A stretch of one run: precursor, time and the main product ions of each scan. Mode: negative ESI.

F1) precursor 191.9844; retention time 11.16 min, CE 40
#mz RA
59.0141 100
80.9694 4
107.9261 4
152.1029 4

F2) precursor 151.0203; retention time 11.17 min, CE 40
#mz RA
118.9003 10
131.0145 100
132.0133 37
136.0170 24
151.0236 6

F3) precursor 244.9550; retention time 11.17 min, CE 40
#mz RA
142.9253 100
143.9257 7
244.9555 46

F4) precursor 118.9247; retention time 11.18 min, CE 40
#mz RA
73.0757 1
99.9260 2
101.9244 4
102.9296 1
118.9247 100

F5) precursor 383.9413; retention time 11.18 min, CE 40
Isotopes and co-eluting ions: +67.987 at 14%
#mz RA
59.0140 100
80.9695 36
106.0398 26
108.0466 28
155.9632 28
235.9736 38

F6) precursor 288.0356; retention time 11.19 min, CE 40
#mz RA
59.0140 22
60.0097 26
65.9276 21
101.1405 24
142.9263 26
288.0360 100

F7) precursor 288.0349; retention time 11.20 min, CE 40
#mz RA
63.5198 20
142.9255 44
152.4784 20
162.6830 21
202.9958 19
288.0359 100

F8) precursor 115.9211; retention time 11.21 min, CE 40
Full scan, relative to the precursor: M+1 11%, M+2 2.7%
#mz RA
99.9261 41
115.9210 100

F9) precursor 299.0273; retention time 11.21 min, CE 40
#mz RA
197.8579 25
199.8521 97
282.9956 69
299.0272 100

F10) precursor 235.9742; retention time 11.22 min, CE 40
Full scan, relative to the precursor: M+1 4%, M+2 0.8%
#mz RA
59.0140 100
191.9846 8
235.9740 5

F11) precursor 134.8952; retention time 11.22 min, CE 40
#mz RA
99.9263 6
117.9200 1
134.8951 100

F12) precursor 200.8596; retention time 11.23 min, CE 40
#mz RA
59.0141 4
99.9262 100
100.9262 4
200.8598 70

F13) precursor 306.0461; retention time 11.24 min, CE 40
#mz RA
78.9027 18
102.0529 15
130.0177 27
131.0143 27
174.0244 87
175.0213 72
202.9976 22
288.0342 100

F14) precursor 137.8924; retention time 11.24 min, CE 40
#mz RA
52.6463 14
68.4291 15
72.8404 13
118.8154 13
128.3181 16
137.8919 100

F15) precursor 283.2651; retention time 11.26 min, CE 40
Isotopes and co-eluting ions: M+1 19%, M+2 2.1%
#mz RA
70.8158 1
283.2651 100

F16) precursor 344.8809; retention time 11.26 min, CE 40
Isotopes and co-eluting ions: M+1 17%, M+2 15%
#mz RA
56.9696 16
65.4577 13
65.8281 15
66.2773 14
69.4509 16
107.3580 14
142.9254 100
153.2719 16
184.3737 15
266.3598 18

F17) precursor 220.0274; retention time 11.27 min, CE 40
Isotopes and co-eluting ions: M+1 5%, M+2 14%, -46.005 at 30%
#mz RA
87.0068 3
88.0061 6
89.0023 8
117.9287 4
118.9256 3
143.9254 6
175.9506 3
202.0162 4
202.8515 4
220.0273 100

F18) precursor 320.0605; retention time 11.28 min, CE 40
#mz RA
55.0543 94
138.9213 72
149.1327 90
241.2543 100

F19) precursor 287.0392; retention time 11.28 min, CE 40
#mz RA
81.5195 30
90.3979 33
114.1750 34
138.6573 33
142.9258 35
179.5115 32
216.4747 34
287.0407 100

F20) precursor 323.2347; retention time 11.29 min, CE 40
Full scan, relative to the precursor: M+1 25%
#mz RA
82.0938 28
142.9252 99
170.1194 31
178.9306 26
302.2800 32
323.2336 100

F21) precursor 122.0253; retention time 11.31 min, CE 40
#mz RA
50.9242 12
60.8956 12
66.0352 27
94.0301 100
122.0253 79

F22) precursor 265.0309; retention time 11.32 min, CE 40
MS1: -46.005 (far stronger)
#mz RA
57.9454 8
131.0142 21
133.0094 100
142.9256 26
220.9047 12
221.0247 16
265.0319 36

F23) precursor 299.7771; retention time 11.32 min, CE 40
#mz RA
76.6411 13
111.8843 14
199.8515 100
299.7764 47

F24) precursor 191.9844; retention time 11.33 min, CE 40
#mz RA
57.4322 5
59.0141 100
69.2473 3
76.7039 4
160.6200 4
161.5942 4

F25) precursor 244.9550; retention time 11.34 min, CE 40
#mz RA
142.9254 100
143.9260 7
244.9556 51

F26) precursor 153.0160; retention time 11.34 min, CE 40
#mz RA
53.3789 7
80.3576 6
99.1669 6
114.8673 6
133.0097 100
133.2319 5
140.2778 6
153.0159 26

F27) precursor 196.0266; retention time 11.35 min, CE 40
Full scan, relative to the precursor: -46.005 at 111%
#mz RA
74.8908 50
83.0095 41
88.0872 41
132.0133 100
176.0216 44
176.9142 42
178.0173 53

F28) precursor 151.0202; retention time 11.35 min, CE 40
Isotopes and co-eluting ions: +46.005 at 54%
#mz RA
53.0559 7
118.9005 9
129.1718 7
131.0142 100
132.0130 29
136.0166 17

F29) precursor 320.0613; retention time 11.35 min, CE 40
#mz RA
60.9347 86
67.9187 73
67.9898 78
142.9260 88
302.3078 100

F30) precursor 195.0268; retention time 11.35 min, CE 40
#mz RA
104.9891 29
132.0133 46
158.1483 26
164.9711 28
176.8958 100
177.0173 31
177.8991 34

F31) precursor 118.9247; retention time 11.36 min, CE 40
#mz RA
99.9261 2
101.9244 4
101.9308 1
102.9303 1
118.9246 100

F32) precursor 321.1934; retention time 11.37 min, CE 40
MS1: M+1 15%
#mz RA
76.9703 31
102.1403 10
142.9259 18
149.1321 13
175.0227 13
235.2649 12
303.1823 34
321.1924 100

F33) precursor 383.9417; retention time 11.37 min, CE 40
#mz RA
59.0139 100
60.3197 38
64.5015 42
72.6842 36
81.7301 37
235.9746 57
379.7946 44

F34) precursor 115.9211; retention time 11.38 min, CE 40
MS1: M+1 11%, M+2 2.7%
#mz RA
99.9261 40
100.9263 1
115.9210 100

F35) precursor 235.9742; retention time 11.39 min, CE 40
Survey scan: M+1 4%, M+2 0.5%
#mz RA
59.0140 100
191.9846 8
235.9741 5

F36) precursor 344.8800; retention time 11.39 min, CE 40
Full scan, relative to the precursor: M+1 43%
#mz RA
61.9594 11
63.9678 10
73.3902 11
129.5740 13
140.7762 10
142.9249 100

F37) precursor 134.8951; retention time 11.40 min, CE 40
#mz RA
99.9262 6
117.9192 1
134.8950 100

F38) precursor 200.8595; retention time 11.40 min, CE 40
#mz RA
99.9261 100
100.9262 4
200.8597 69

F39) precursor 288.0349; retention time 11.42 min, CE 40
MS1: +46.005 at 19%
#mz RA
67.0753 17
101.1389 18
142.9250 35
240.1044 17
280.9713 22
288.0349 100

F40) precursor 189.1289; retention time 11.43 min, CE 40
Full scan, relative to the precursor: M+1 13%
#mz RA
51.0640 12
115.9215 18
126.9302 15
129.9127 14
158.0510 16
189.1293 100

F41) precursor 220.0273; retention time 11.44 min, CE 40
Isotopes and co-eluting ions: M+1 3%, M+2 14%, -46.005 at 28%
#mz RA
75.0857 2
83.8878 2
88.0058 6
89.0024 8
117.9285 3
118.9251 4
143.9257 5
176.0199 3
202.8515 3
220.0273 100

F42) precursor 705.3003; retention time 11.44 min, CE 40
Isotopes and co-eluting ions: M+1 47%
#mz RA
83.8832 49
85.0294 76
103.0404 100
153.1865 44
277.7216 44
625.7246 50

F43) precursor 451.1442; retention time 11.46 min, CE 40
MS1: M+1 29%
#mz RA
50.0527 38
99.9264 100
115.9211 42
116.9293 85
149.8851 38
213.2702 35
231.1301 37
243.0477 35
251.0486 42
429.1741 37

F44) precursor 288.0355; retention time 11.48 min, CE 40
#mz RA
57.9599 16
142.9249 34
231.2406 16
288.0358 100

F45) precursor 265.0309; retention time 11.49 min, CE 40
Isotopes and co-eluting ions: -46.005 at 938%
#mz RA
108.0833 7
131.0139 21
133.0096 100
134.0081 8
142.9249 21
197.2041 7
221.0251 18
224.9140 9
265.0314 33

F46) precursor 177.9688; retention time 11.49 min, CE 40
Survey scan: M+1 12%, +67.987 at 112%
#mz RA
59.0140 100
95.8684 6
149.1321 9
172.9584 8

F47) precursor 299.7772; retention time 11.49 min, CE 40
#mz RA
74.9417 14
181.9735 15
199.8517 100
299.7760 49

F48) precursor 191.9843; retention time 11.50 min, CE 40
#mz RA
59.0140 100
109.9044 4

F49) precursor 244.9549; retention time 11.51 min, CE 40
#mz RA
142.9253 100
143.9254 8
244.9555 52

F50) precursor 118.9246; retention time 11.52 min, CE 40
#mz RA
99.9259 2
101.9244 4
118.9247 100

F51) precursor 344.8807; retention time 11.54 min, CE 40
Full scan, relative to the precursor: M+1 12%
#mz RA
70.0010 11
101.8792 11
142.9255 100
169.1469 11
251.0664 13
302.3011 17
344.8851 18

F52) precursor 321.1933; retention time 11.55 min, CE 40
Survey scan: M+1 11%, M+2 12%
#mz RA
61.9739 9
76.9702 42
104.9799 9
142.9249 12
211.1425 9
303.0482 12
303.1813 36
321.1929 100

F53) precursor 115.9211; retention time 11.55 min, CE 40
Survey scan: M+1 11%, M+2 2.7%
#mz RA
99.9261 40
115.9210 100

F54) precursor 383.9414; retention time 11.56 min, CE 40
#mz RA
51.0862 23
59.0140 100
149.1606 26
174.6885 24
235.9745 43
346.5486 32

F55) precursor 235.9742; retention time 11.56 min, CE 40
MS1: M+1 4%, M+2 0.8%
#mz RA
59.0140 100
191.9846 8
235.9741 5

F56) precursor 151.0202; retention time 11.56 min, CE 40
#mz RA
85.9704 7
129.9137 7
131.0144 100
132.0134 29
136.0169 28

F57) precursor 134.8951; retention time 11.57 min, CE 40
#mz RA
99.9261 6
117.9196 1
120.9769 1
134.8951 100

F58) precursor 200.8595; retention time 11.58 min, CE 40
#mz RA
59.0140 3
99.9261 100
100.9261 4
200.8597 71

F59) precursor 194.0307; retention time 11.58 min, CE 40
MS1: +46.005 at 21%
#mz RA
59.0140 100
104.9542 38
131.0164 34
176.8965 80

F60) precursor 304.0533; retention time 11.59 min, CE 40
#mz RA
62.1730 32
101.1490 43
106.7837 36
120.3445 38
126.3719 39
143.2163 39
173.0279 85
174.0245 100
286.0417 78

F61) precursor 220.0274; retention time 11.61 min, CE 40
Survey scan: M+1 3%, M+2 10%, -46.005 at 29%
#mz RA
87.0067 3
88.0061 4
89.0024 7
117.9287 2
118.9255 3
126.8261 2
143.9256 5
175.9518 2
202.8518 3
220.0272 100

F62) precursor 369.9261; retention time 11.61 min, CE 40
#mz RA
59.0140 100
72.0421 35
106.1281 41
121.0299 100
178.0275 56
302.2975 72
315.9166 36

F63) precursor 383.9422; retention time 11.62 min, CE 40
#mz RA
52.5113 21
54.3214 23
59.0140 100
95.0391 22
125.2756 24
239.2203 23

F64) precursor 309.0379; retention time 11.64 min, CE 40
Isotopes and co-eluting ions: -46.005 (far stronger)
#mz RA
52.3827 45
56.3740 39
59.1611 43
63.3491 44
108.4724 42
142.9252 100
154.7374 43
204.5776 51

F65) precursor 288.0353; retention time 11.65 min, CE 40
#mz RA
114.0367 17
142.9260 28
155.9284 16
288.0364 100

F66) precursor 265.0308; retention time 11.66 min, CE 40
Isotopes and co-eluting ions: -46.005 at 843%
#mz RA
62.9100 7
131.0139 22
133.0096 100
133.0195 13
142.9254 25
211.9068 8
220.9038 8
221.0239 29
256.8442 8
265.0310 29

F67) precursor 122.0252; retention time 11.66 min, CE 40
#mz RA
66.0351 38
94.0304 100
122.0250 75

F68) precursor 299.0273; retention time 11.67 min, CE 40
#mz RA
58.0866 22
177.8575 26
199.8519 100
282.9958 50
299.0269 84

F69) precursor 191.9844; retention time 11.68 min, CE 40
#mz RA
51.9853 4
59.0140 100
63.8970 4
107.9267 5

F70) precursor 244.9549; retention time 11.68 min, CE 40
#mz RA
142.9253 100
143.9253 9
244.9553 48

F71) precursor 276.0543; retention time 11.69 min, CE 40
#mz RA
94.1120 9
130.0177 88
131.0141 100
142.9252 15
144.0332 35
145.0295 47
232.0488 25
261.8627 11
276.0549 35

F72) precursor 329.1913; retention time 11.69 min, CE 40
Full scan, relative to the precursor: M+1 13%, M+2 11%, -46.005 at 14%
#mz RA
141.9290 52
142.9252 94
200.8612 47
241.9930 50
302.2918 100
329.1916 68

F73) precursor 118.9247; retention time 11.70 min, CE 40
#mz RA
99.9260 2
101.9243 5
101.9308 1
118.9247 100

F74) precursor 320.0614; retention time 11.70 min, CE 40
#mz RA
58.0664 53
213.8154 54
302.0499 100
302.2904 75

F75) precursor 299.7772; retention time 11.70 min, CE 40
#mz RA
95.0999 10
121.9893 13
122.0038 11
199.8520 100
241.0182 12
247.9230 10
299.7762 53

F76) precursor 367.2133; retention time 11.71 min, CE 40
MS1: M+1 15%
#mz RA
60.1318 85
68.1945 95
72.8183 88
84.7803 91
91.2385 92
132.7882 100

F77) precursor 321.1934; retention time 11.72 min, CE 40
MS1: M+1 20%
#mz RA
59.0173 8
76.9704 48
79.9778 8
94.9811 12
142.9250 13
150.9888 17
189.0361 9
296.7827 9
303.1819 51
321.1937 100

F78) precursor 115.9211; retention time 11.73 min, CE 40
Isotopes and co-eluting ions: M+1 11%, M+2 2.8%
#mz RA
99.9261 40
115.9210 100

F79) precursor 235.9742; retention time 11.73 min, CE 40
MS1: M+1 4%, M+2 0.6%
#mz RA
59.0140 100
191.9847 8
235.9741 5

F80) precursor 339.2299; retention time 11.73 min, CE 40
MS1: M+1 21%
#mz RA
55.5549 20
79.2879 27
135.0301 21
241.5483 21
330.8770 23
339.2289 100

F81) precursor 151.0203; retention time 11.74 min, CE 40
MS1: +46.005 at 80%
#mz RA
131.0141 100
132.0135 30
136.0171 21

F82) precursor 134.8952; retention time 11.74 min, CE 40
#mz RA
99.9262 6
117.9193 1
134.8951 100

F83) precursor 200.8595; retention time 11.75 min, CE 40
#mz RA
99.9261 100
100.9263 5
200.8597 68

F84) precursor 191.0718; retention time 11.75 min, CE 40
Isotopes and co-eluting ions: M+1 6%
#mz RA
59.0141 100
104.8467 9
148.9396 28
159.0457 13

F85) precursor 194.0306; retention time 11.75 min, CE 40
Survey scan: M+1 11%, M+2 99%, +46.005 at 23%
#mz RA
59.0140 100
130.0183 89
151.0279 58

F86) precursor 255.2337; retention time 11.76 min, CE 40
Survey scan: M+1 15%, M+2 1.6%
#mz RA
129.8939 1
255.2338 100

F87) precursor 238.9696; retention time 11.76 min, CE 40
#mz RA
59.0141 100
116.9290 21
194.9069 7
207.0419 10

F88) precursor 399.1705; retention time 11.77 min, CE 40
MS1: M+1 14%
#mz RA
59.3715 10
72.4433 11
98.2289 10
116.2656 12
154.9480 100
166.7268 10
181.7682 11
235.9722 13
317.4081 15
332.6474 12

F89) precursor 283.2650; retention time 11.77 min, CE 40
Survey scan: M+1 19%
#mz RA
67.8840 1
283.2650 100

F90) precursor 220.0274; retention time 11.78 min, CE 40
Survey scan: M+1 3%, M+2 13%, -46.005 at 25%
#mz RA
88.0061 5
89.0023 6
118.9253 3
119.9241 2
142.9247 2
143.9252 5
175.9509 4
176.0207 2
202.8504 4
220.0273 100

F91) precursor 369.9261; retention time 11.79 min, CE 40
#mz RA
59.0140 100
101.1351 30
139.1425 29
235.9738 39

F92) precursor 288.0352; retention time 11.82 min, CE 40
#mz RA
51.4845 14
53.6222 17
60.2234 18
72.7902 19
89.5505 19
142.9256 27
243.5868 21
288.0350 100

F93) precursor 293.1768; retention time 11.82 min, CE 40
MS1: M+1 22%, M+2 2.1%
#mz RA
62.9994 4
71.0139 7
80.9653 4
177.0920 6
192.1163 6
205.1242 6
220.1478 55
221.1552 100
236.1059 76
293.1766 11

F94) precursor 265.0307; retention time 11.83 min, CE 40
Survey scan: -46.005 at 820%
#mz RA
109.0193 6
131.0137 14
133.0095 100
142.9255 19
179.9739 7
214.2675 6
221.0243 23
265.0308 35

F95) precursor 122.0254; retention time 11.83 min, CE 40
#mz RA
66.0350 50
94.0302 99
122.0254 100

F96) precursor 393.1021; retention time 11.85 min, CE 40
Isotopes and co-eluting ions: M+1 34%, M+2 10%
#mz RA
99.9260 100
115.9209 16
116.9291 24
142.9248 12
171.9475 14
393.1030 49

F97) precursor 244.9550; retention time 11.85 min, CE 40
#mz RA
142.9253 100
143.9256 7
244.9554 52

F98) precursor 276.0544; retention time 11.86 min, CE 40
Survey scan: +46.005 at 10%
#mz RA
130.0175 81
131.0138 100
142.9252 22
143.9252 19
144.0338 29
145.0290 34
160.8839 12
232.0473 36
261.8615 20
276.0545 49

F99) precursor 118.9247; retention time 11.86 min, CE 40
#mz RA
99.9260 2
101.9243 5
101.9305 1
118.9246 100

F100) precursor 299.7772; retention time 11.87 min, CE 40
#mz RA
59.0138 15
199.8519 100
211.9322 12
299.7762 56

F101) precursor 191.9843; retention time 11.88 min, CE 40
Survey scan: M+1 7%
#mz RA
59.0141 100
60.6388 5
65.7338 6
70.3125 5
99.8139 6
119.4467 5

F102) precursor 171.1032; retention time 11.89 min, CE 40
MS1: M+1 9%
#mz RA
127.1134 9
171.1032 100

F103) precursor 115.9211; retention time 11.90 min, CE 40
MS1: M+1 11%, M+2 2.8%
#mz RA
99.9261 40
100.9263 1
115.9210 100

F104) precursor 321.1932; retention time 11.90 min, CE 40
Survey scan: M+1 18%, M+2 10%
#mz RA
76.9704 43
94.9811 9
104.0113 5
142.9255 8
149.1322 5
150.9885 7
289.0379 5
303.1812 43
305.1636 8
321.1930 100

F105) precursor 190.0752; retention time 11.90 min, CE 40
#mz RA
59.0140 77
99.9260 66
101.6568 62
103.2620 54
114.1751 55
148.9397 100
168.3370 55

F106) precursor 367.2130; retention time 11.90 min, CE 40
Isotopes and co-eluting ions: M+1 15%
#mz RA
96.9604 100
109.0659 46
131.8869 41
241.8396 49

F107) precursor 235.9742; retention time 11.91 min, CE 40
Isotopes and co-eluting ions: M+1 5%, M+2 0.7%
#mz RA
59.0140 100
191.9845 8
235.9738 5

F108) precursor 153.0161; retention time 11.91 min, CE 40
#mz RA
52.9930 6
80.9689 6
94.0894 8
117.9218 6
133.0096 100
153.0162 21

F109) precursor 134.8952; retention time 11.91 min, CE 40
#mz RA
99.9262 6
134.8950 100

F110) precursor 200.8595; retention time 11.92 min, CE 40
#mz RA
99.9261 100
100.9263 4
200.8598 66

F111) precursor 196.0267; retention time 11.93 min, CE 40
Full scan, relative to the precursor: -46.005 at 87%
#mz RA
66.0139 51
102.9729 46
132.0135 90
133.0100 100
176.0201 54
178.0155 61

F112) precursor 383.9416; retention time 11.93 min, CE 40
#mz RA
59.0140 100
59.4291 24
66.2801 21
79.1925 22
99.2465 21
100.4471 24
103.6180 20

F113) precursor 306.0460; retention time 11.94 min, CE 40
#mz RA
72.8778 12
130.0177 19
131.0141 16
174.0249 69
175.0211 87
244.0301 15
262.0385 21
288.0351 100
302.3026 14
306.0443 34

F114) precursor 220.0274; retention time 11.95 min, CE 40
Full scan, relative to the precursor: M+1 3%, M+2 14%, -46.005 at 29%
#mz RA
87.0068 3
88.0058 5
89.0026 11
117.9287 7
143.9248 9
175.9522 3
176.0202 3
202.0162 3
202.8520 5
220.0272 100

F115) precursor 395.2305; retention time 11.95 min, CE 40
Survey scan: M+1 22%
#mz RA
54.3671 97
80.5342 99
122.4013 91
126.4676 99
134.7126 98
257.2466 100
381.1730 96

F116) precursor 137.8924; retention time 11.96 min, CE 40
#mz RA
73.5069 9
116.7812 10
137.8922 100

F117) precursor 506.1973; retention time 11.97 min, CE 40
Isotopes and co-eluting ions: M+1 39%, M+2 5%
#mz RA
58.9148 87
66.9808 98
69.8783 83
172.9588 90
286.3217 100

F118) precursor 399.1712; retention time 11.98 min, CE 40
#mz RA
116.1204 6
147.8509 6
154.9480 100
158.1489 6
172.9582 8
399.1736 13

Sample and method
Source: Mus musculus
MS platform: Thermo Q Exactive HF hybrid Orbitrap
Strain: C57 (wild-type control for Shank3b)
Genotype: wild type
Material: anterior cingulate cortex
Sample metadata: chromatography: Reversed phase; Thermo Hypersil GOLD aQ (100 x 2.1mm,1.9um); treatment: WT; sample source: Anterior Cingulate Cortex
Title: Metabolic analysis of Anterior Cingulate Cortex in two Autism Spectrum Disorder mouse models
